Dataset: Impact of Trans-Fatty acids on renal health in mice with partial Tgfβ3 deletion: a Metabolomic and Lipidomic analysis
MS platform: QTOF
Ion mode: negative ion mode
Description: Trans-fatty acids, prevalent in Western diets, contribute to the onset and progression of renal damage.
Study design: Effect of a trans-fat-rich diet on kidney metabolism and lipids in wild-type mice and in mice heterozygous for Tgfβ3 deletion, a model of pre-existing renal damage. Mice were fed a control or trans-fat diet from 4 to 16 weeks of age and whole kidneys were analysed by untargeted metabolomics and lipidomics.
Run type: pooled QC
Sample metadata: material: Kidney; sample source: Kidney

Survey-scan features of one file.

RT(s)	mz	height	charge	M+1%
264	431.259	9.8e2	-	-
265	491.246	1.3e3	1	47
266	451.283	3.7e3	-	-
266	469.151	1.0e3	-	-
267	580.362	1.2e3	-	-
267	313.182	1.0e3	-	-
270	452.287	1.2e3	-	-
271	594.378	1.7e3	-	-
274	299.026	1.0e3	-	-
274	443.830	9.3e2	-	-
276	221.972	9.1e2	-	-
277	100.953	1.2e3	-	-
278	256.934	9.6e2	-	-
280	630.377	1.1e3	-	-
281	502.224	2.1e3	1	33
281	492.194	9.6e2	-	-
282	466.328	1.1e3	-	-
282	386.983	9.2e2	-	-
288	102.934	1.2e3	-	-
289	397.228	1.1e3	-	-
290	607.041	1.7e3	-	-
290	207.977	1.4e3	-	-
292	176.952	1.3e3	-	-
293	507.221	1.8e3	1	40
293	489.247	1.5e3	-	-
293	463.245	9.8e2	-	-
294	415.229	3.7e3	1	29
294	429.244	3.0e3	1	22
294	411.207	1.5e3	-	-
294	391.224	1.4e3	-	-
294	448.169	1.2e3	-	-
294	383.189	1.2e3	-	-
294	468.183	9.9e2	-	-
294	481.221	9.7e2	-	-
294	486.227	9.4e2	-	-
295	472.178	2.8e3	1	34
295	349.237	1.5e3	-	-
295	417.151	1.3e3	-	-
295	444.181	9.5e2	-	-
296	620.233	1.8e3	1	59
297	561.302	2.1e3	1	32
297	535.303	1.4e3	-	-
298	198.966	2.7e3	-	-
298	570.210	1.9e3	-	-
298	482.166	1.5e3	-	-
298	299.024	1.2e3	-	-
298	484.164	1.1e3	-	-
298	580.226	9.6e2	-	-
298	61.989	9.2e2	-	-
299	447.271	2.6e3	1	32
299	429.190	1.1e3	-	-
300	102.933	9.7e2	-	-
301	625.105	1.4e3	-	-
302	441.203	1.4e3	-	-
304	651.104	2.5e3	1	58
304	207.980	1.0e3	-	-
305	656.394	1.1e3	-	-
307	164.943	9.2e2	-	-
308	114.949	9.3e2	-	-
311	331.264	1.1e3	-	-
312	210.986	9.5e2	-	-
313	119.009	1.3e3	-	-
314	577.086	2.4e3	-	-
315	608.039	1.4e3	-	-
316	150.915	1.3e3	-	-
316	182.897	1.0e3	-	-
319	235.926	2.0e3	-	-
319	193.030	1.7e3	-	-
319	299.024	1.0e3	-	-
319	262.913	1.0e3	-	-
321	185.884	1.4e3	-	-
321	163.986	9.9e2	-	-
321	611.236	9.4e2	-	-
323	207.977	1.1e3	-	-
323	226.966	9.8e2	-	-
325	550.282	1.4e3	-	-
326	221.969	9.3e2	-	-
327	138.945	1.2e3	-	-
327	243.889	1.1e3	-	-
329	118.940	1.1e3	-	-
330	176.979	2.3e3	-	-
330	149.908	2.0e3	-	-
330	325.275	1.4e3	-	-
331	152.901	1.0e3	-	-
333	176.949	1.0e3	-	-
336	578.086	1.3e3	-	-
336	209.006	9.4e2	-	-
337	430.048	1.5e3	-	-
340	874.539	9.7e2	-	-
340	872.527	9.6e2	-	-
341	195.913	1.0e3	-	-
341	363.928	1.0e3	-	-
342	225.003	1.5e3	-	-
342	255.943	9.3e2	-	-
344	596.393	1.1e3	1	44
344	140.900	1.0e3	-	-
345	226.967	1.0e3	-	-
346	828.503	9.7e2	-	-
347	352.858	2.1e3	-	-
349	151.923	1.6e3	-	-
